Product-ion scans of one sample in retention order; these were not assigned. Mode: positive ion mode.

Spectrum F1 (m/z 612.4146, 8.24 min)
ions <- data.frame(moz = c(612.4161, 609.3417, 610.3472, 209.0589, 417.2325, 609.4033, 283.2635, 265.1237, 315.0907, 317.1742, 269.1440, 609.8326, 610.4648, 179.0675, 401.3033, 259.0390, 609.9029, 553.2690),
  int = c(999, 80, 37, 31, 31, 30, 27, 20, 17, 15, 14, 14, 13, 12, 12, 11, 10, 10))

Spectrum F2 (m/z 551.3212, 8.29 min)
ions <- data.frame(moz = c(551.3218, 477.2481, 449.2521, 549.3053, 495.2607, 451.2655, 450.2576, 478.2548, 421.1801, 496.2644, 493.2417, 519.3028, 452.2728, 393.1885, 422.1870, 395.2109, 437.1831, 449.2067, 123.1160, 394.1893),
  int = c(999, 128, 125, 49, 47, 43, 27, 26, 19, 17, 14, 12, 12, 11, 9, 8, 7, 6, 6, 6))

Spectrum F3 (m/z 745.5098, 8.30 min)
ions <- data.frame(moz = c(745.5131, 743.4094, 743.4997, 742.4467, 337.1021),
  int = c(999, 37, 28, 21, 20))

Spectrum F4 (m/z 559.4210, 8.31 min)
ions <- data.frame(moz = c(559.4195, 519.3091, 520.3165, 521.3322, 557.4230, 557.3900, 207.1369),
  int = c(999, 138, 61, 49, 48, 33, 30))

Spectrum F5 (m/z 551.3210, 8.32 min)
ions <- data.frame(moz = c(551.3225, 477.2498, 449.2497, 495.2572, 451.2681, 450.2554, 519.3069, 549.3099, 478.2562, 549.3766, 452.2693),
  int = c(999, 137, 100, 63, 60, 43, 41, 40, 26, 21, 18))

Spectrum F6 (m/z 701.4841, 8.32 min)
ions <- data.frame(moz = c(701.4852, 699.4721, 698.4640, 699.3950, 310.2806, 671.3617),
  int = c(999, 15, 11, 10, 8, 8))

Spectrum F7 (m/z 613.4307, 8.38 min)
ions <- data.frame(moz = c(613.4310, 611.4083, 611.9088, 610.3461, 317.1776, 487.3766, 331.1718, 611.4845),
  int = c(999, 257, 147, 20, 12, 9, 7, 7))

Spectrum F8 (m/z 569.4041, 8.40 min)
ions <- data.frame(moz = c(569.4044, 567.3636, 287.1448, 566.3439),
  int = c(999, 20, 12, 11))

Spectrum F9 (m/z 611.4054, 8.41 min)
ions <- data.frame(moz = c(611.4060, 609.3464, 609.4016, 608.3342, 609.8474, 111.1138, 608.3781, 317.1780),
  int = c(999, 508, 121, 95, 69, 65, 49, 48))

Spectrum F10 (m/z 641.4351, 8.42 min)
ions <- data.frame(moz = c(641.4382, 639.4160, 639.4905, 487.3692, 638.4084, 343.2202),
  int = c(999, 27, 26, 24, 22, 20))

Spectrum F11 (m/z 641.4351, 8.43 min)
ions <- data.frame(moz = c(641.4373, 639.3864, 638.3512, 639.4655, 337.1163, 305.1612, 311.2950),
  int = c(999, 23, 21, 19, 19, 17, 15))

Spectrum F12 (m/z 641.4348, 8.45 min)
ions <- data.frame(moz = c(641.4366, 639.4564, 639.3906, 311.2936, 545.3497, 283.2731),
  int = c(999, 13, 11, 11, 10, 9))

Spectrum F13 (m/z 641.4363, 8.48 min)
ions <- data.frame(moz = c(641.4376, 639.3724, 639.4290, 389.2548),
  int = c(999, 10, 9, 6))

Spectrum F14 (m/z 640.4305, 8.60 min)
ions <- data.frame(moz = c(640.4287, 638.4464, 637.4853),
  int = c(999, 42, 32))

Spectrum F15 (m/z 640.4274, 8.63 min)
ions <- data.frame(moz = c(640.4303, 311.2986, 637.3593, 638.4117, 121.0139, 590.3750, 638.4547),
  int = c(999, 68, 64, 54, 53, 49, 49))

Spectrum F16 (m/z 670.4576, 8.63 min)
ions <- data.frame(moz = c(670.4586, 667.4017, 667.4761, 337.1054, 668.9335, 667.9066),
  int = c(999, 47, 38, 30, 24, 21))

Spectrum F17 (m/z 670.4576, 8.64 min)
ions <- data.frame(moz = c(670.4583, 667.4178, 337.1100),
  int = c(999, 24, 16))

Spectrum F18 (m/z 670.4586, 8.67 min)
ions <- data.frame(moz = c(670.4580, 667.4597, 667.4229, 667.0846, 447.2998, 667.7512, 668.5242, 365.1361, 668.4775),
  int = c(999, 15, 12, 12, 11, 8, 8, 8, 7))

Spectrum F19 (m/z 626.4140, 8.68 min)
ions <- data.frame(moz = c(623.0341, 626.4130, 624.0366, 541.0082, 603.4085, 622.0311, 603.9111, 623.4782, 394.9778, 559.0201, 623.8734, 623.3535, 393.9739, 414.9814, 542.0071, 623.4261, 415.9759, 476.9973, 574.3917, 478.0049, 539.9999, 478.9958, 353.9484),
  int = c(999, 416, 260, 83, 41, 39, 29, 28, 27, 26, 26, 23, 22, 21, 21, 20, 17, 17, 16, 15, 15, 15, 14))

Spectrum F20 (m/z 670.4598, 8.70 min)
ions <- data.frame(moz = c(670.4590, 407.2076, 543.2407, 667.4135, 668.4709, 408.2111, 667.0772, 617.3073, 667.5046),
  int = c(999, 53, 11, 11, 9, 8, 7, 6, 6))

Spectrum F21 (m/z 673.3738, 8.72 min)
ions <- data.frame(moz = c(670.4582, 670.9611, 671.4630, 673.3722, 407.2059, 669.9470, 617.3175, 543.2305),
  int = c(999, 776, 355, 84, 35, 19, 13, 10))

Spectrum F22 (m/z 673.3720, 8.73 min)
ions <- data.frame(moz = c(670.4583, 670.9604, 671.4619, 673.3701, 407.2057, 669.9460, 408.2098, 617.3087, 543.2367, 670.6002),
  int = c(999, 754, 337, 184, 104, 43, 22, 19, 12, 12))

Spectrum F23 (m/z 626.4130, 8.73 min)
ions <- data.frame(moz = c(623.0352, 624.0355, 626.4174, 541.0149, 559.0202, 478.9935, 542.0163, 622.0344, 540.0033, 456.9919, 477.0034, 477.9995, 332.9601, 455.9966, 622.9343, 623.4555, 393.9768, 623.3896, 331.9566, 479.9815, 289.9187),
  int = c(999, 286, 124, 119, 62, 49, 46, 37, 33, 33, 32, 29, 24, 24, 21, 20, 20, 18, 16, 16, 15))

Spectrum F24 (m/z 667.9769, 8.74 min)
ions <- data.frame(moz = c(407.1984, 665.4939, 665.4164, 666.4086, 389.2528),
  int = c(999, 752, 735, 582, 434))

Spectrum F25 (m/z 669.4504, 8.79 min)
ions <- data.frame(moz = c(669.4496, 667.0768, 667.5125, 667.4398, 666.7526, 666.5118),
  int = c(999, 72, 60, 53, 43, 27))

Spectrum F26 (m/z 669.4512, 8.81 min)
ions <- data.frame(moz = c(669.4520, 667.0896, 667.5141, 666.4948, 667.7541, 666.7568, 667.4308, 215.0175, 387.2466, 311.2963, 143.1060, 369.2185),
  int = c(999, 87, 82, 45, 43, 39, 37, 34, 31, 26, 25, 25))

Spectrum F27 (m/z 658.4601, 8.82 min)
ions <- data.frame(moz = c(655.4429, 115.0752, 655.9376, 656.4361, 387.2339, 658.4571, 445.2746, 619.4024, 561.3532, 637.7313),
  int = c(999, 910, 584, 481, 455, 374, 239, 236, 230, 230))

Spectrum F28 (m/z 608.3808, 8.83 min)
ions <- data.frame(moz = c(608.3777, 605.4132, 605.3330),
  int = c(999, 279, 265))

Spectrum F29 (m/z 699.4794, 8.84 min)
ions <- data.frame(moz = c(699.4770, 697.4736),
  int = c(999, 42))

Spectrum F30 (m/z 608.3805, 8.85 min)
ions <- data.frame(moz = c(608.0455, 608.3781, 607.3226, 608.3279, 608.7064, 607.9530),
  int = c(999, 830, 563, 186, 145, 81))

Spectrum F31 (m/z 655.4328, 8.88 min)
ions <- data.frame(moz = c(655.4337, 632.4308, 338.1084, 337.1060, 653.4229, 652.4511, 632.9248),
  int = c(999, 93, 67, 60, 55, 44, 40))

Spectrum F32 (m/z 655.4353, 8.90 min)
ions <- data.frame(moz = c(655.4351, 632.4294, 632.9275, 337.1069, 653.4197, 653.4614, 338.1039),
  int = c(999, 78, 69, 52, 46, 45, 44))

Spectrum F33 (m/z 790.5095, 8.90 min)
ions <- data.frame(moz = c(790.5052, 184.0718, 133.0880, 787.5263),
  int = c(999, 61, 37, 28))

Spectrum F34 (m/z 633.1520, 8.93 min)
ions <- data.frame(moz = c(633.1515, 357.0699, 223.0653, 356.0687, 299.0689, 355.0721, 225.0610, 224.0649, 630.4114, 281.0530, 300.0626, 269.0021, 283.0482, 631.4700, 301.0657, 282.0591, 373.0990, 285.0135, 267.0017, 358.0684, 359.0639, 227.0399, 431.0920, 631.4408, 242.8518, 629.4605, 184.8907, 267.9954),
  int = c(999, 60, 30, 24, 18, 18, 15, 14, 14, 13, 11, 11, 11, 10, 10, 10, 10, 10, 9, 9, 9, 8, 8, 7, 7, 7, 6, 6))

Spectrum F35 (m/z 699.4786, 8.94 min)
ions <- data.frame(moz = c(699.4789, 271.1487),
  int = c(999, 6))

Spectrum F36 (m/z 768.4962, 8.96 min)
ions <- data.frame(moz = c(768.4941, 766.5096, 102.0684, 680.4383, 765.4062, 89.0596, 765.5394, 765.4786, 765.0233),
  int = c(999, 43, 32, 24, 24, 23, 23, 22, 22))

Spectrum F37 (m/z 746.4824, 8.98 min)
ions <- data.frame(moz = c(746.4805, 680.4479, 743.5203, 337.1060, 184.0728),
  int = c(999, 21, 21, 19, 18))

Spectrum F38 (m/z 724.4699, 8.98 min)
ions <- data.frame(moz = c(724.4678, 599.4249, 284.8121, 593.3247, 698.4663, 721.5306, 389.2667),
  int = c(999, 46, 29, 28, 26, 23, 21))

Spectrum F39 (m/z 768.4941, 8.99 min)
ions <- data.frame(moz = c(768.4925, 599.4334, 765.5356, 291.2299, 162.9089),
  int = c(999, 95, 44, 32, 30))

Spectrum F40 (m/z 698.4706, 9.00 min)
ions <- data.frame(moz = c(698.4709, 695.5220),
  int = c(999, 22))

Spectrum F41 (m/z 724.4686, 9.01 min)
ions <- data.frame(moz = c(724.4652, 337.1089, 593.3307, 721.4927, 621.3237, 667.3387, 722.4615),
  int = c(999, 42, 36, 33, 32, 26, 23))

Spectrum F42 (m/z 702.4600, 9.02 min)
ions <- data.frame(moz = c(702.4558, 698.9760, 699.4743, 699.9808, 700.4830, 698.4744, 337.1068, 355.0708, 698.2534),
  int = c(999, 450, 439, 263, 138, 48, 27, 23, 22))

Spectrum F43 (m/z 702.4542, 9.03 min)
ions <- data.frame(moz = c(702.4548, 699.4744, 699.9777, 698.9686, 700.4805, 365.1401, 698.4647, 700.4264),
  int = c(999, 463, 216, 201, 129, 37, 32, 25))

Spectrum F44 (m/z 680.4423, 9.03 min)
ions <- data.frame(moz = c(680.4421, 365.1364, 337.1059, 677.4469, 677.9467, 678.4529, 661.9576, 366.1320, 676.9353),
  int = c(999, 161, 69, 57, 50, 38, 37, 33, 30))

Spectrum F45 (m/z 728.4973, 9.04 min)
ions <- data.frame(moz = c(728.4991, 724.9678, 725.4755, 725.9739, 726.4699, 337.1054, 284.8153),
  int = c(999, 235, 163, 45, 31, 17, 15))

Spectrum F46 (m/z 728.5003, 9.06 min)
ions <- data.frame(moz = c(728.4985, 725.4702, 724.9709, 725.9701, 702.4531, 726.4767, 725.5581, 725.8344, 337.1093),
  int = c(999, 60, 59, 27, 12, 12, 9, 8, 8))

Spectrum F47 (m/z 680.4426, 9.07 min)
ions <- data.frame(moz = c(680.4417, 365.1384, 661.9468, 677.4478, 661.4553, 337.1082, 366.1386, 190.9032, 678.4335, 184.8856),
  int = c(999, 124, 73, 50, 46, 43, 30, 27, 26, 26))

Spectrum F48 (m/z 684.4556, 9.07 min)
ions <- data.frame(moz = c(684.4544, 680.9419, 681.4434, 681.9486, 661.9465, 661.4508, 682.4257, 342.7805),
  int = c(999, 398, 240, 86, 71, 43, 33, 27))

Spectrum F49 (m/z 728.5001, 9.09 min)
ions <- data.frame(moz = c(728.4996, 724.9684, 725.4743, 725.5402, 725.4210, 725.9762, 175.1339),
  int = c(999, 16, 13, 8, 6, 6, 5))

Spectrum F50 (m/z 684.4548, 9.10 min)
ions <- data.frame(moz = c(684.4534, 680.9455, 681.4436, 681.9460, 661.4579, 682.4438, 125.0984),
  int = c(999, 290, 279, 134, 98, 53, 36))

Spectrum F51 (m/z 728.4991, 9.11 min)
ions <- data.frame(moz = c(728.4987, 337.1069, 671.3550, 725.4494),
  int = c(999, 18, 7, 5))

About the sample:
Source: Homo sapiens
Acquired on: maXis
Sample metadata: clinical group: pregnant; material: rectal swab; method: C18 RP-UHPLC, positive, Bruker maXis Impact; treatment: before probiotic supplement
Project: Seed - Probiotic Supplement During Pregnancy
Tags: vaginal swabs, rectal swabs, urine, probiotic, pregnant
